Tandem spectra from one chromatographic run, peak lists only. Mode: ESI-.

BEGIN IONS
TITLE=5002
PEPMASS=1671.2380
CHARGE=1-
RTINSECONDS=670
166.8965 3
168.0424 9
221.8583 4
224.0688 7
242.2377 4
281.2487 100
282.2530 19
283.2635 38
284.2679 8
303.2324 63
304.2361 11
311.2957 40
312.2980 8
712.0283 4
772.5856 13
773.5861 9
822.5982 13
823.6019 6
END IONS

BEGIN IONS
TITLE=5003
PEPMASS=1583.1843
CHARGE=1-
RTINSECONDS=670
140.0108 8
183.1091 3
196.0371 3
211.7430 3
283.2646 67
284.2686 13
303.2330 4
331.2645 100
332.2684 29
430.6878 3
480.3072 7
712.1088 4
794.5712 11
795.5707 10
END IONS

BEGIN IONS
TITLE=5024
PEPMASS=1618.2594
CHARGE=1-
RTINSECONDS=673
168.0421 100
215.0996 7
279.2340 11
281.2485 50
282.2504 9
283.2657 31
302.1892 16
769.6228 90
770.6283 63
795.6382 10
810.9941 9
911.7557 8
END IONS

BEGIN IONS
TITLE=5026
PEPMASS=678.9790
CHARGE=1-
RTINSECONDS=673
55.0029 5
61.0036 9
80.0562 5
166.9917 100
296.3346 5
314.9866 20
439.7921 5
606.0363 6
678.9795 17
END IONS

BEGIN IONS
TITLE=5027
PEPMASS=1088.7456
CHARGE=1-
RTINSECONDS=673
143.1188 46
144.1020 27
155.0815 72
181.1489 25
186.1246 28
197.1285 100
256.2031 33
281.9654 27
893.6205 33
1042.8433 34
1088.7534 34
END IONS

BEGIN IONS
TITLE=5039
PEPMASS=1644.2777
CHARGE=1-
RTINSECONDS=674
163.5740 10
168.0425 100
279.2324 10
281.2495 32
282.5863 9
283.2648 10
302.1852 22
376.9717 9
413.5987 11
574.0992 10
712.3925 17
743.6017 11
769.6216 39
770.6227 26
795.6390 63
796.6425 57
943.3739 9
1180.4403 11
END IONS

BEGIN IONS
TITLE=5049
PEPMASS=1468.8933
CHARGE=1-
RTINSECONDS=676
101.0231 11
110.0237 8
112.0390 6
113.0238 12
116.0344 13
138.0553 5
142.0498 7
143.0336 9
158.0453 28
202.0722 7
262.0932 7
306.0837 100
384.8632 5
1161.7961 13
1240.1489 6
1468.8932 31
END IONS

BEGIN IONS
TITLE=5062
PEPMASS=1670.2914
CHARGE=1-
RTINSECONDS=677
121.1681 9
132.1201 8
168.0423 100
190.1155 9
207.3620 9
279.2322 42
280.2386 11
311.2967 14
418.2011 8
434.2818 9
757.9279 12
795.6402 96
796.6434 72
916.1498 10
1426.4978 10
END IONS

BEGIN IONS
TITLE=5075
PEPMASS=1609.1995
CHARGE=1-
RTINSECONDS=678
140.0113 8
144.1344 5
174.3020 5
217.9399 5
259.2435 9
303.2330 100
304.2357 26
311.2953 69
312.2993 16
371.3238 5
794.5674 9
795.5753 7
918.2319 5
1534.9924 6
END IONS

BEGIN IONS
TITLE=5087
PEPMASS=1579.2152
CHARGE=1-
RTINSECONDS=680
114.1586 6
140.0109 8
283.2632 10
302.2383 18
303.2329 100
311.2953 62
334.3343 6
712.0128 8
794.5663 18
1232.1707 6
1308.3718 7
1536.8694 6
END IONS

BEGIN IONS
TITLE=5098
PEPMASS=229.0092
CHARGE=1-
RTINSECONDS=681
229.0091 100
END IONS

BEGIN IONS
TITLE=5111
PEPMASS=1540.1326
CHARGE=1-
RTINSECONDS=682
168.5142 12
183.9991 12
270.0384 13
281.2492 100
283.2658 52
303.2333 76
309.2795 19
311.2966 50
458.6080 13
710.7737 19
1067.2689 14
END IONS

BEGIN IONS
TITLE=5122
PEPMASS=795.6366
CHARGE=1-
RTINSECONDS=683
61.0031 31
78.9579 68
104.1045 12
140.0115 17
168.0430 35
253.9657 13
302.2375 23
303.2329 100
304.2364 82
311.2950 71
312.2988 48
315.2633 15
END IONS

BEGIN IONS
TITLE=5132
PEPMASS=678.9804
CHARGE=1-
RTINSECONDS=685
61.0035 6
166.9919 100
205.0460 3
314.9861 13
678.9749 11
END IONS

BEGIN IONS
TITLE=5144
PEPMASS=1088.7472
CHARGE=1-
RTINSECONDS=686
143.1184 14
153.1809 11
155.0809 22
197.1294 38
214.8187 100
218.8307 12
302.2358 22
347.1473 14
END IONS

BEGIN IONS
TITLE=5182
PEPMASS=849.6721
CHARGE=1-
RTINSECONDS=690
61.0035 17
78.9578 100
116.9361 11
168.0423 90
247.0003 9
789.6439 22
END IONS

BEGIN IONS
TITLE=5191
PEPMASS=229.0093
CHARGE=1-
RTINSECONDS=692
229.0091 100
END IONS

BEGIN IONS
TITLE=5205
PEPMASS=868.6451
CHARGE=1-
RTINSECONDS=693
61.0020 34
76.8716 11
302.2359 26
303.2322 100
765.6382 15
END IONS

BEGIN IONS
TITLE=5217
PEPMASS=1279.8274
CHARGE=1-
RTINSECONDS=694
158.0457 22
295.1708 18
302.2379 47
306.0828 100
706.1528 20
END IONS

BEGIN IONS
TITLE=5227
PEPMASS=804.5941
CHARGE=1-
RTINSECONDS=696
61.0023 29
74.9617 11
78.9578 24
106.0741 9
140.0111 9
204.9796 10
255.2339 11
259.2421 11
281.2483 18
283.2427 16
303.2329 100
327.2350 23
388.6771 10
518.3618 14
END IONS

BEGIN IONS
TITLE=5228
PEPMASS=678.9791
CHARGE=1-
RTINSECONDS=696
57.0158 4
61.0046 9
61.0077 8
63.9445 5
166.9918 100
302.1898 17
314.9864 20
473.4484 5
528.5803 4
678.9720 7
END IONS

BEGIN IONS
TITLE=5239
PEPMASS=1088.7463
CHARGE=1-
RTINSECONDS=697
104.9202 26
143.1180 46
144.1022 26
155.0816 40
186.1235 36
197.1291 100
256.2035 53
END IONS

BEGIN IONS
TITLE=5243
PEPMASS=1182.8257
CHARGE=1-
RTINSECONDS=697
82.9952 31
98.1066 36
209.2357 36
302.1894 100
965.4589 49
END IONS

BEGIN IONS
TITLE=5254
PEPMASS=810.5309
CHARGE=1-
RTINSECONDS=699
61.0033 35
78.9578 42
119.9020 12
146.9068 12
152.9948 50
283.2634 100
303.2337 31
402.0879 13
419.2576 19
661.2444 14
END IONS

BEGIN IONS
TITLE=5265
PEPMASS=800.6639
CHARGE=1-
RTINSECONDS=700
59.0126 89
71.0126 41
89.0231 100
101.0231 44
105.0160 20
113.0239 25
119.0340 35
217.0242 80
255.2325 40
283.2666 22
307.0347 20
337.3119 24
END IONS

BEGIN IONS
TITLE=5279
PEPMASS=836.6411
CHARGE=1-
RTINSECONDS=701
61.0002 100
121.8411 38
283.2644 65
303.2317 93
309.2318 46
END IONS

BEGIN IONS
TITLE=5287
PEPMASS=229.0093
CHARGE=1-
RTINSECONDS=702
229.0091 100
END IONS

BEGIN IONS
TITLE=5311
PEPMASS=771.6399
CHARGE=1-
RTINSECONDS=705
60.9216 3
78.9579 100
87.9953 3
96.9842 3
144.1263 3
168.0423 68
215.0530 8
215.0776 19
241.7903 3
279.2325 5
771.6405 26
END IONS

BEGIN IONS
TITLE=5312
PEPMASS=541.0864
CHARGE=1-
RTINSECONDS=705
61.0053 9
95.9339 6
195.0236 8
213.0138 76
224.9341 6
316.9387 6
463.4348 6
497.0946 100
END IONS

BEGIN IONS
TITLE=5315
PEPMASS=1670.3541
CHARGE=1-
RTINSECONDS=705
168.0423 50
173.5804 2
177.9332 2
225.3319 2
302.1895 7
435.4084 2
583.3253 2
713.2806 3
797.6545 100
END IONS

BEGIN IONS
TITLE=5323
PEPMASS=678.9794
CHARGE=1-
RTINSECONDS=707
61.0110 8
89.1259 3
166.9919 100
225.7405 4
314.9867 19
678.9744 11
END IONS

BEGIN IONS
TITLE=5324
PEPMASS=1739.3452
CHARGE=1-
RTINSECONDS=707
125.1007 10
135.3927 13
137.2257 11
138.7116 10
168.0427 80
249.4223 10
320.3471 10
389.5289 12
797.6527 100
798.6604 78
998.2099 13
1066.6399 12
END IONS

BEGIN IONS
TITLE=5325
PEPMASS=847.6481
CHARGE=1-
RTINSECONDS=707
61.0043 21
67.9108 8
78.9579 100
168.0424 92
238.8410 8
281.2014 11
291.0173 8
408.9193 9
797.6561 40
END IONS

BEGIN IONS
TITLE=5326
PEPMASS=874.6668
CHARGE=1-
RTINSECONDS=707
61.0026 10
61.9872 100
78.9578 7
164.0860 4
302.2378 9
324.1296 5
572.9990 5
667.3278 5
END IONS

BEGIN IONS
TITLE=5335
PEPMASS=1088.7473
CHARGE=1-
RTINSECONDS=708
81.0498 28
111.8814 28
143.1177 30
155.0821 67
186.1246 41
197.1290 100
256.2050 53
282.1837 39
704.4641 32
964.1683 28
1088.7388 47
END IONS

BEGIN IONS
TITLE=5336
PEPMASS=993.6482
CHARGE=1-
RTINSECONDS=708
112.9848 100
131.1647 14
138.9133 14
218.8887 14
END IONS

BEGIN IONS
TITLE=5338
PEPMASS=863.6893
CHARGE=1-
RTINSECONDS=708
60.9981 32
100.9541 19
213.0138 38
214.7908 100
214.8159 42
463.9796 21
620.8378 20
END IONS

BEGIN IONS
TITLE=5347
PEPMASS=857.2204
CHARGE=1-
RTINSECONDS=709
61.0107 22
64.0770 11
74.0949 11
78.9579 87
168.0424 100
185.2386 11
209.9052 12
256.2990 11
333.1410 11
713.4460 18
797.6532 45
END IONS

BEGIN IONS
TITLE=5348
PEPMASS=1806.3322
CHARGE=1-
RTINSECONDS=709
133.2574 28
140.3898 29
147.0865 31
168.0426 35
169.9519 35
250.0659 39
333.8511 41
447.2125 41
797.6583 100
END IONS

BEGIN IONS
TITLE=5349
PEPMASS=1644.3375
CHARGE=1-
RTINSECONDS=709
168.0424 95
173.3217 2
297.1435 3
388.5917 2
449.3153 3
681.2932 2
771.6395 97
797.6545 100
1001.5115 2
1216.8080 2
1302.4362 2
1568.4786 2
END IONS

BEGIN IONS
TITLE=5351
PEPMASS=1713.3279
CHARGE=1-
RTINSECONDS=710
141.8356 26
168.0429 100
175.2940 26
238.4444 33
401.1462 28
713.3890 37
771.6442 88
772.6396 48
797.6562 79
798.6517 75
1416.4712 28
END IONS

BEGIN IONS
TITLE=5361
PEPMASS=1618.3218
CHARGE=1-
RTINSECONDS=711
122.9844 3
168.0424 55
489.6131 2
771.6395 100
1337.8245 2
1342.2948 2
END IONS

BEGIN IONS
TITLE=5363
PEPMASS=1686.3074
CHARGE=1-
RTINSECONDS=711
168.0429 53
287.4581 10
325.5948 10
713.2627 19
771.6381 100
845.2460 12
861.6249 11
1333.6106 10
1424.3514 11
END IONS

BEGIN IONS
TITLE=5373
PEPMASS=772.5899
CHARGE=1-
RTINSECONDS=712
61.0073 5
78.9580 100
168.0426 68
169.0473 3
214.7571 20
404.2260 2
479.9142 3
695.8112 2
END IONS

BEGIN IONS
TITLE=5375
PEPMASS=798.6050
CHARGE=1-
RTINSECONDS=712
61.0013 6
78.9580 100
111.0854 2
168.0426 59
169.0466 5
171.9818 3
281.2501 4
302.2356 4
337.3141 9
774.5698 3
END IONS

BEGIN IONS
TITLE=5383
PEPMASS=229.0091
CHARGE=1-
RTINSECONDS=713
229.0091 100
END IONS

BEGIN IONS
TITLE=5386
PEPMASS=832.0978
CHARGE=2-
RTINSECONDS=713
168.0424 69
169.0459 3
193.5201 2
197.0929 2
265.2160 2
771.4780 5
771.6392 100
772.6425 31
1210.7332 3
END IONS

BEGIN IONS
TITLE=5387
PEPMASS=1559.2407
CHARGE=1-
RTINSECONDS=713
140.0115 3
168.0428 22
172.1905 3
180.5537 2
181.3007 3
218.9093 3
283.2640 35
302.2441 6
309.2800 100
311.2943 4
389.2101 3
771.6376 19
772.6208 17
END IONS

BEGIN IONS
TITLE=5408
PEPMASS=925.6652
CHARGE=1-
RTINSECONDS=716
112.9848 100
144.8894 14
190.8703 15
302.2338 31
316.2944 17
382.0459 16
END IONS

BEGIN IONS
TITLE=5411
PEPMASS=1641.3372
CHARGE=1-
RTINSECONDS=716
162.0427 8
168.0427 54
168.7237 8
206.5447 9
448.7322 8
617.9211 8
712.5400 11
771.6411 100
END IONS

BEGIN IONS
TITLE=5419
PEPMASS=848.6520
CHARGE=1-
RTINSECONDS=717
61.0038 13
61.9873 100
78.9580 14
117.0075 7
168.0424 9
549.5723 9
END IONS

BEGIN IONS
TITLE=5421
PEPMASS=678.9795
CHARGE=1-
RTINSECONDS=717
61.0047 8
133.8966 4
166.9921 100
302.1859 6
314.9868 21
678.9803 15
END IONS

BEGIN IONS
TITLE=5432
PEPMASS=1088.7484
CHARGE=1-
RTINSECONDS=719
84.1020 45
143.1179 55
155.0814 67
186.1242 49
197.1298 100
256.2039 51
283.0094 34
703.4395 42
893.6230 48
1056.6864 41
END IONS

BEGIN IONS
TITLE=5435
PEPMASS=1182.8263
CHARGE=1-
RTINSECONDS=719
82.9256 88
993.2543 92
1086.0228 97
1125.7943 100
1134.9478 91
END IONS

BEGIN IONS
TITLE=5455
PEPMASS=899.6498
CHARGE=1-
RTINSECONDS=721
101.9123 10
112.9848 100
302.2337 23
367.6949 11
END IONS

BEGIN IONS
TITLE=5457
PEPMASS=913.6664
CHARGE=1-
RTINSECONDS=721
112.9848 100
302.2358 16
470.7158 14
575.7618 13
END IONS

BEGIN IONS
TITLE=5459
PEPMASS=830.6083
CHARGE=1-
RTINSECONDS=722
59.0128 83
60.9994 32
61.0026 23
67.9356 17
71.0128 38
78.9583 25
89.0236 100
101.0234 46
113.0236 28
119.0342 32
170.8793 20
279.2331 43
327.2340 24
703.5494 25
END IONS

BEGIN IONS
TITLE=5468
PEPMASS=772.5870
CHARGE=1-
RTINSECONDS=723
61.0049 6
78.9579 100
80.9023 3
168.0423 63
169.0451 4
300.9408 3
309.2800 14
END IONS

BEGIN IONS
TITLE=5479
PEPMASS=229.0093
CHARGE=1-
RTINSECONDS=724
229.0092 100
END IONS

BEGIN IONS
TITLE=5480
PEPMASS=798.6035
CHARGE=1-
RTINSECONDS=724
61.0044 16
68.9304 9
70.8784 8
78.9579 100
92.8692 8
136.9219 10
168.0426 62
238.9730 9
279.2332 44
342.6979 9
END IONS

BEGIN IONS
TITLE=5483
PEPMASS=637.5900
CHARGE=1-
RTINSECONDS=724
61.0050 65
74.0258 24
214.7629 100
287.2972 28
290.1937 29
291.1866 27
302.1932 45
528.7347 29
END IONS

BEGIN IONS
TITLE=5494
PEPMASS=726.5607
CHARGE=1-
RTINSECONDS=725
61.0054 52
191.0721 32
219.0657 100
223.0022 24
429.1667 22
440.4292 23
711.5324 71
END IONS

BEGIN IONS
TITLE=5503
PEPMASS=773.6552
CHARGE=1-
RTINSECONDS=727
59.0705 3
61.0045 8
78.9579 100
168.0426 65
773.6527 24
END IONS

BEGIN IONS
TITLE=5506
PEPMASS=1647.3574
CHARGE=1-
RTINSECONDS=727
113.6925 4
168.0426 89
264.0886 5
278.2295 5
491.2701 4
785.6559 100
786.6582 87
END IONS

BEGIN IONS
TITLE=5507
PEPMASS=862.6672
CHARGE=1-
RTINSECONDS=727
61.0014 100
61.9872 40
65.9905 37
213.0137 70
344.0791 34
454.2682 45
END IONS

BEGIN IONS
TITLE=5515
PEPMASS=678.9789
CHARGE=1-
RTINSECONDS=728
61.0040 25
78.9864 8
105.0923 9
113.1440 9
166.9919 100
244.0870 9
314.9879 17
678.9708 14
END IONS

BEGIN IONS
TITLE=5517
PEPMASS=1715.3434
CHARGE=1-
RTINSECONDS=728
168.0428 78
262.4252 12
289.8972 15
300.8733 14
397.4971 12
484.1347 12
785.6591 100
786.6568 66
1631.6207 15
END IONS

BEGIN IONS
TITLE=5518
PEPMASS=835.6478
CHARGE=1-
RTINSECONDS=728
61.0069 18
66.0168 9
78.9579 100
91.0954 13
111.0176 11
141.1785 12
168.0424 47
178.0351 10
283.2623 14
785.6572 29
END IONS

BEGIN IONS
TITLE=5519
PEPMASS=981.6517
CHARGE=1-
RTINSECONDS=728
90.1196 6
91.0398 7
112.9845 100
399.1604 7
656.5979 8
703.9843 8
925.8975 8
END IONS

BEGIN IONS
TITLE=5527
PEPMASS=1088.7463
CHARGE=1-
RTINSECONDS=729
109.0264 20
143.1178 30
144.1013 32
155.0816 74
186.1241 41
197.1284 100
374.7947 26
444.9679 26
622.3792 24
737.5178 30
1024.6860 26
END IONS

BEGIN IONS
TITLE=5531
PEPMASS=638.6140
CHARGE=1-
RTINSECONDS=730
61.0052 25
72.9963 12
214.7539 100
255.2333 16
267.2331 50
302.2312 18
326.3136 12
338.3427 14
339.3268 44
364.3597 22
380.3530 28
382.3686 52
394.3701 27
482.5489 13
638.6073 16
END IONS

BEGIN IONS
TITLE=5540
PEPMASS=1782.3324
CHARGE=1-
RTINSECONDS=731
136.8803 66
168.4608 70
180.7887 68
194.7626 52
211.6591 56
258.6833 64
358.8936 67
525.0453 69
785.6497 100
1631.7542 82
END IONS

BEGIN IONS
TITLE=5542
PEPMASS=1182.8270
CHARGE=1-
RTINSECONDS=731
144.0520 64
155.0823 100
223.0965 88
391.9713 69
1022.2379 87
END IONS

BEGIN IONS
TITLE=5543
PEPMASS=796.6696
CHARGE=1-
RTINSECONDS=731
59.0126 87
61.0005 69
89.0234 100
101.0233 37
634.6169 42
671.3371 45
END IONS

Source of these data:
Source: Mus musculus
MS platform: Thermo Q Exactive HF-X Orbitrap
Extract: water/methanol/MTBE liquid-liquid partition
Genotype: wild type
Method: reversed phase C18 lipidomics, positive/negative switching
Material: liver
Strain: C57BL/6J
Sample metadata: chromatography: Reversed phase; Acquity BEH C18 (100 x 2.1mm, 1.7um)
Dataset: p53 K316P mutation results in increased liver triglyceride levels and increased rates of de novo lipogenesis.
